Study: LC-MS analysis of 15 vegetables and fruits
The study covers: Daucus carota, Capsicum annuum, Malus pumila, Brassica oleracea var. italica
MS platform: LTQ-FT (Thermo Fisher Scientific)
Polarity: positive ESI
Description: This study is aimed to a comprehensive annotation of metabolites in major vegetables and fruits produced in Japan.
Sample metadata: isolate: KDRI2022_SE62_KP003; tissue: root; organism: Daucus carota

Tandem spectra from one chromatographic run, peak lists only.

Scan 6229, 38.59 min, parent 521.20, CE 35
Dominant (>25%)	312.20 324.00 341.47 342.37 360.25 373.36 375.92 377.34 441.03 458.56 486.94 504.21 505.19
Intermediate (5-25%)	161.07 162.14 322.12 411.06 442.66 466.26 474.20 506.08 512.51

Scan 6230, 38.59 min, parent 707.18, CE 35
Dominant (>25%)	323.13
Intermediate (5-25%)	497.11 514.70
Minor (<5%)	305.06 515.31 564.69 689.36

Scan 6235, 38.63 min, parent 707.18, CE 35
Dominant (>25%)	323.12
Intermediate (5-25%)	497.12 514.91
Minor (<5%)	277.12 652.43 689.19 698.37

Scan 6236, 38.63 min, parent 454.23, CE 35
Dominant (>25%)	152.96 248.96 329.11 395.21 413.77 418.74 445.14
Intermediate (5-25%)	134.95 170.95 247.16 267.17 272.85 292.65 360.03 372.06 376.16 393.19 400.98 408.05 412.17 416.71 436.79

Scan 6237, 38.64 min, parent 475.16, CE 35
Dominant (>25%)	431.20
Minor (<5%)	295.27 305.10 313.12 389.12 457.06

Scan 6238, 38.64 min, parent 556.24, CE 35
Dominant (>25%)	312.20 324.20 340.97 342.01 520.68 521.92
Intermediate (5-25%)	160.91 162.88 217.23 323.07 325.43 358.90 359.74 377.15 395.18 503.55 504.42 513.15 532.44 540.02 543.67 547.87

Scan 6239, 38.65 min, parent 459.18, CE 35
Dominant (>25%)	415.20
Intermediate (5-25%)	289.10 373.18
Minor (<5%)	244.99 441.14

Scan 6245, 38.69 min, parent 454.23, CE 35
Dominant (>25%)	153.05 248.92 418.69 435.94 437.00
Intermediate (5-25%)	129.78 135.07 145.11 170.82 185.84 267.17 329.14 380.61 381.34 393.13 394.98 407.84 411.01 419.35 425.49 444.77 445.38

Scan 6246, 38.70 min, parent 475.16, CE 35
Dominant (>25%)	431.19
Minor (<5%)	295.17 304.89

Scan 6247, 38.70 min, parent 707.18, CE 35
Dominant (>25%)	323.11
Intermediate (5-25%)	494.28 497.02 514.74 631.00 645.76 691.40
Minor (<5%)	279.03 529.33 545.33 575.10 611.17 632.70 659.07 665.96 688.62 695.14

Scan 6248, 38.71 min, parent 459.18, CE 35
Dominant (>25%)	415.23
Intermediate (5-25%)	373.20
Minor (<5%)	245.00 289.17 397.26 441.20

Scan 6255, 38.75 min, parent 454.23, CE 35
Dominant (>25%)	153.08 248.92 329.04 380.48 419.01 436.04 436.78 445.35
Intermediate (5-25%)	170.68 246.79 358.19 372.18 383.44 389.62 390.47 393.18 395.21 396.23 407.89 409.15 418.38 430.61

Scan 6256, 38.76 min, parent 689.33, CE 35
Dominant (>25%)	443.13 542.18
Intermediate (5-25%)	576.32 671.08
Minor (<5%)	314.11

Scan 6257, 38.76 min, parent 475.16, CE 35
Dominant (>25%)	431.16
Intermediate (5-25%)	295.29
Minor (<5%)	304.96 313.08 389.26 457.16

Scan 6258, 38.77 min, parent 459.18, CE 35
Dominant (>25%)	415.21
Intermediate (5-25%)	289.14 373.21
Minor (<5%)	245.05 441.16

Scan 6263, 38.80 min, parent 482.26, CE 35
Dominant (>25%)	153.02 438.23 446.79 464.33 465.46 475.31
Intermediate (5-25%)	143.07 168.91 170.88 231.10 248.91 256.95 267.14 346.26 365.09 375.58 383.24 396.27 402.26 428.63 439.19 451.80

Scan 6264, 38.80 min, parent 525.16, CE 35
Dominant (>25%)	481.20
Intermediate (5-25%)	439.24
Minor (<5%)	507.16

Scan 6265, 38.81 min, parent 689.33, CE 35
Dominant (>25%)	443.14 542.18
Intermediate (5-25%)	671.13
Minor (<5%)	296.14 314.01 376.16 576.27

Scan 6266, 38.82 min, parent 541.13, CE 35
Dominant (>25%)	497.10
Intermediate (5-25%)	523.14
Minor (<5%)	455.22

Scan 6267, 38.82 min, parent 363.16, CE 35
Dominant (>25%)	345.17
Intermediate (5-25%)	182.98 200.85 223.10 327.14 355.95 357.12
Minor (<5%)	165.06 243.23 261.90 278.87 301.36 304.59 317.27 346.16 353.90

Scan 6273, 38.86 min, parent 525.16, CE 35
Dominant (>25%)	481.20
Intermediate (5-25%)	439.24
Minor (<5%)	507.15

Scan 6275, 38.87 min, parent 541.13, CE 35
Dominant (>25%)	497.09
Minor (<5%)	455.23 523.16

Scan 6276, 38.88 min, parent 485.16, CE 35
Dominant (>25%)	162.93 236.98 467.14
Intermediate (5-25%)	147.97 160.89 187.17 201.21 219.05 247.04 272.47 279.08 323.03 327.24 337.07 338.21 382.28 395.13 423.06 449.17 456.02 476.02
Minor (<5%)	303.14

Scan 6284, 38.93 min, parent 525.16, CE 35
Dominant (>25%)	481.20
Intermediate (5-25%)	439.29
Minor (<5%)	507.20

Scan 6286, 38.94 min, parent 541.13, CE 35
Dominant (>25%)	497.13
Intermediate (5-25%)	452.31 523.18
Minor (<5%)	424.23 455.08

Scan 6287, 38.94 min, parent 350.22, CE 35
Dominant (>25%)	152.69 305.07 314.07 314.88 332.15 333.02
Intermediate (5-25%)	135.06 150.99 164.87 189.03 259.65 268.90 286.47 287.08 340.68 341.71
Minor (<5%)	193.10 208.84 218.81 275.86 290.24 297.03

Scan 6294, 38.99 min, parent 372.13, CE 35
Dominant (>25%)	354.82
Intermediate (5-25%)	162.95 353.89 363.45
Minor (<5%)	192.84 326.21 350.29

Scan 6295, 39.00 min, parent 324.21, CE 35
Dominant (>25%)	268.12
Minor (<5%)	212.01

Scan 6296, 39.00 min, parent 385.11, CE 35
Dominant (>25%)	193.05 366.97
Intermediate (5-25%)	294.96 349.11
Minor (<5%)	132.98 164.95 223.02 324.86

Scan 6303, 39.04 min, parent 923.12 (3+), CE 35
Dominant (>25%)	723.51 868.95 932.41 936.06 986.37 1310.62 1311.26 1322.45 1323.50
Intermediate (5-25%)	514.25 797.12 830.29 898.23 909.30 1031.60 1108.39 1114.86 1213.05 1213.65 1223.56 1249.00 1736.59

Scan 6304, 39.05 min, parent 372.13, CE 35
Dominant (>25%)	354.83
Intermediate (5-25%)	162.94
Minor (<5%)	363.45

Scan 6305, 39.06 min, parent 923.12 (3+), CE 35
Dominant (>25%)	723.46 898.34 932.54 935.52 1310.52 1322.46
Intermediate (5-25%)	773.09 797.34 830.48 862.01 877.75 900.36 905.21 905.93 909.37 1108.41 1115.23 1131.57 1213.02 1223.44 1248.55 1323.50

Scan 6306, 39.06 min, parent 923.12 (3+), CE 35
Dominant (>25%)	343.31 568.71 699.47 714.73 773.01 789.75 795.32 881.45 899.16 970.24 994.71 997.14 1050.54 1179.63 1204.20 1205.54 1229.88 1274.64 1301.48 1303.92 1322.43 1427.90

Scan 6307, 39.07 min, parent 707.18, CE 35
Dominant (>25%)	323.12 467.10 515.22 558.77 574.07 577.34 630.81 694.16
Intermediate (5-25%)	404.90 461.13 468.26 472.41 494.27 496.32 516.63 545.27 582.97 597.46 608.34 663.64 665.81 675.58

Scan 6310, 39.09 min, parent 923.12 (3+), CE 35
Dominant (>25%)	723.41 932.39 1322.44
Intermediate (5-25%)	773.59 859.83 868.04 868.74 874.20 898.40 909.32 909.97 935.50 938.60 986.08 1114.94 1204.17 1213.08 1223.58 1246.09 1310.65 1445.56 1835.62

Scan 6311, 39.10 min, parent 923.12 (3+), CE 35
Dominant (>25%)	723.55 830.49 859.89 932.47 1213.34 1310.96 1322.48 1323.60
Intermediate (5-25%)	797.21 868.74 898.35 911.26 933.55 935.99 985.87 986.60 1016.55 1031.42 1081.30 1115.21 1223.37 1246.37

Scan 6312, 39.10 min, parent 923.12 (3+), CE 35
Dominant (>25%)	541.42 550.36 685.42 701.11 819.79 830.17 832.62 868.95 898.31 1026.63 1116.27 1148.99 1194.78 1204.15 1205.12 1322.44 1485.57
Intermediate (5-25%)	555.31 591.43 592.34 633.45 1007.58

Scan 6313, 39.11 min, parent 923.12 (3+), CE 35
Dominant (>25%)	723.72 1311.18 1322.40 1323.54
Intermediate (5-25%)	714.64 773.29 797.33 830.74 860.10 868.70 869.56 898.36 899.49 911.38 932.48 935.76 986.42 1115.72 1213.34 1223.36 1246.37 1324.61

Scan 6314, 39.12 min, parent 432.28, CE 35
Dominant (>25%)	415.18
Minor (<5%)	207.01 224.84

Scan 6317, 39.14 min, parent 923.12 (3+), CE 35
Dominant (>25%)	723.46 932.51 1310.59 1322.45
Intermediate (5-25%)	466.89 714.51 830.52 868.93 898.35 909.31 935.55 952.24 986.05 1031.43 1051.29 1114.98 1213.06 1223.45 1245.93 1323.59 1736.48 1835.70

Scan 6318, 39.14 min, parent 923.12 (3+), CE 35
Dominant (>25%)	723.39 1213.17 1322.52 1323.55
Intermediate (5-25%)	514.29 724.09 772.99 797.38 830.49 868.58 898.34 911.25 932.45 935.81 985.97 986.74 1016.99 1108.33 1115.18 1223.40 1310.60 1311.27

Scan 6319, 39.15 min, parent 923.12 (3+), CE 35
Dominant (>25%)	713.77 757.69 836.94 890.57 900.13 909.39 910.87 967.76 996.30 1018.22 1087.81 1134.15 1138.96 1139.62 1148.12 1312.96 1322.67
Intermediate (5-25%)	755.01 887.04 892.74 1115.61 1418.72

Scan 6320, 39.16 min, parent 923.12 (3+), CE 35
Dominant (>25%)	723.66 1322.49 1323.37
Intermediate (5-25%)	466.89 724.54 773.36 797.35 798.46 869.16 898.33 911.49 932.42 936.15 986.51 1032.55 1115.34 1213.54 1223.33 1246.82 1304.84 1311.39 1324.52

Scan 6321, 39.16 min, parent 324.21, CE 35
Dominant (>25%)	268.12
Minor (<5%)	212.03

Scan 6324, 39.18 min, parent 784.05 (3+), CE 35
Dominant (>25%)	540.22 772.28 965.27 1015.75 1109.75
Intermediate (5-25%)	422.24 643.98 677.51 692.54 728.45 734.18 749.43 766.25 766.87 842.13 915.64 956.19 1006.40 1007.18 1050.28 1059.28 1100.94

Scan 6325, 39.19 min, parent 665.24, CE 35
Dominant (>25%)	291.16 311.05 323.19 325.15 485.07 647.00
Intermediate (5-25%)	340.98 362.03 408.99 534.23 541.65 578.15 584.05 610.15 619.17 621.22 633.29 656.00
Minor (<5%)	410.00 530.84 602.09 643.29

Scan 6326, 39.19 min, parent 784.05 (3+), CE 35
Dominant (>25%)	772.30 965.15 1015.61 1109.71
Intermediate (5-25%)	540.29 643.78 677.58 692.47 694.52 728.15 734.16 749.59 766.49 842.07 915.63 955.97 956.80 1006.64 1049.86 1050.59 1059.17 1100.51

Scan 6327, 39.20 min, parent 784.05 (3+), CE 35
Dominant (>25%)	540.24 734.24 766.52 772.28 772.89 965.20 966.02 1015.85 1059.25 1109.79
Intermediate (5-25%)	422.23 677.76 694.47 728.36 842.17 915.75 956.14 1007.17 1016.52 1050.32 1101.09 1110.54

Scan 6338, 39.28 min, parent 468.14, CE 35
Dominant (>25%)	162.98 306.10 322.07 450.08
Intermediate (5-25%)	176.99 218.99 221.08 231.12 247.08 288.08 338.97
Minor (<5%)	303.93 347.11 365.09

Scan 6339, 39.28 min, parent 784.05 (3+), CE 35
Dominant (>25%)	772.42 965.23 1015.77 1059.22
Intermediate (5-25%)	422.21 540.23 668.15 692.90 722.47 728.09 728.70 734.32 766.34 842.15 915.68 956.17 1006.82 1050.19 1100.78 1109.46 1110.20
Minor (<5%)	677.50

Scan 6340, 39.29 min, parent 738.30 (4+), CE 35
Dominant (>25%)	946.58 951.40 952.07
Intermediate (5-25%)	710.29 714.01 722.76 727.51 784.13 898.03 904.19 908.82 913.39 914.11 941.45 942.22 945.71 947.29
Minor (<5%)	681.96 706.21 907.90 935.50 1160.78

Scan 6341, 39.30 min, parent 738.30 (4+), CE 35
Dominant (>25%)	946.76 951.40
Intermediate (5-25%)	710.27 713.92 720.15 727.32 783.89 897.75 913.75 940.77 941.69 945.42 1054.38
Minor (<5%)	687.37 706.42 709.44 716.09 725.58 904.05 1161.09 1175.64 1224.85

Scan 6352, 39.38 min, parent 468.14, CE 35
Dominant (>25%)	162.99 306.00 322.00 450.08
Intermediate (5-25%)	176.98 219.05 221.04 230.98 247.05 288.16 339.10
Minor (<5%)	187.03 304.06 365.10 392.91

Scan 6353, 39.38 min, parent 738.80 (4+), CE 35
Dominant (>25%)	727.35 947.11 951.54
Intermediate (5-25%)	710.34 714.23 725.63 783.93 892.17 898.00 903.64 913.56 941.03 941.94 946.15 1118.81 1175.49
Minor (<5%)	703.73 719.97 722.86 821.98 1054.53 1281.74

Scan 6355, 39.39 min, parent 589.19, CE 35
Dominant (>25%)	323.20 325.21 341.21 456.22 571.10
Intermediate (5-25%)	201.12 245.04 291.18 311.39 377.26 378.27 383.00 395.30 441.10 455.40 457.32 498.24 514.24 536.43 541.29 545.17 553.29

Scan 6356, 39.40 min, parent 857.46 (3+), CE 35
Dominant (>25%)	698.90 739.45 785.41 818.42 832.42 907.41
Intermediate (5-25%)	571.29 587.98 638.99 691.35 759.22 782.74 812.49 845.44 916.47 1000.56 1006.46 1053.57 1295.60 1396.62 1663.70 1664.75

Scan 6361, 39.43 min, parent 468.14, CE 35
Dominant (>25%)	162.92 221.06 306.00 321.98 450.18
Intermediate (5-25%)	176.92 219.02 246.98 288.11 339.10 449.54
Minor (<5%)	186.87 230.96 365.17 424.14 428.82

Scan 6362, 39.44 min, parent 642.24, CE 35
Dominant (>25%)	341.18 446.74 529.32 536.99 543.97 561.12 570.98 588.92 598.78 605.39 607.17 609.21 624.19
Intermediate (5-25%)	183.07 375.21 399.18 448.13 480.13 492.43 493.95 539.96 552.62

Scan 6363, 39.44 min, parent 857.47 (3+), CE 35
Dominant (>25%)	739.41 818.59 832.33
Intermediate (5-25%)	454.45 571.35 583.70 590.26 698.88 759.39 782.70 785.20 812.43 813.08 820.56 823.66 832.97 907.38 916.53 1000.21 1174.63 1564.64 1663.89

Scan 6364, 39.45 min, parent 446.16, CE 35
Dominant (>25%)	162.99 393.08 410.76 428.11
Intermediate (5-25%)	130.96 144.75 214.08 237.30 239.11 273.99 284.12 299.45 362.22 372.67 375.18 401.98 405.98 409.73 411.49 429.22 433.69 436.87

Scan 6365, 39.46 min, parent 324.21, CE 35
Dominant (>25%)	268.10
Minor (<5%)	212.11

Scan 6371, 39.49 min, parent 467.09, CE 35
Dominant (>25%)	423.19
Intermediate (5-25%)	448.62
Minor (<5%)	381.22 405.33 449.35

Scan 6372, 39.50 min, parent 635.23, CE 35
Dominant (>25%)	309.12 311.16 425.09 442.97 556.10 557.03
Intermediate (5-25%)	223.25 277.08 297.25 326.91 333.23 357.37 423.22 439.34 455.12 473.10 551.29 581.33 592.28 599.23 600.37 625.96
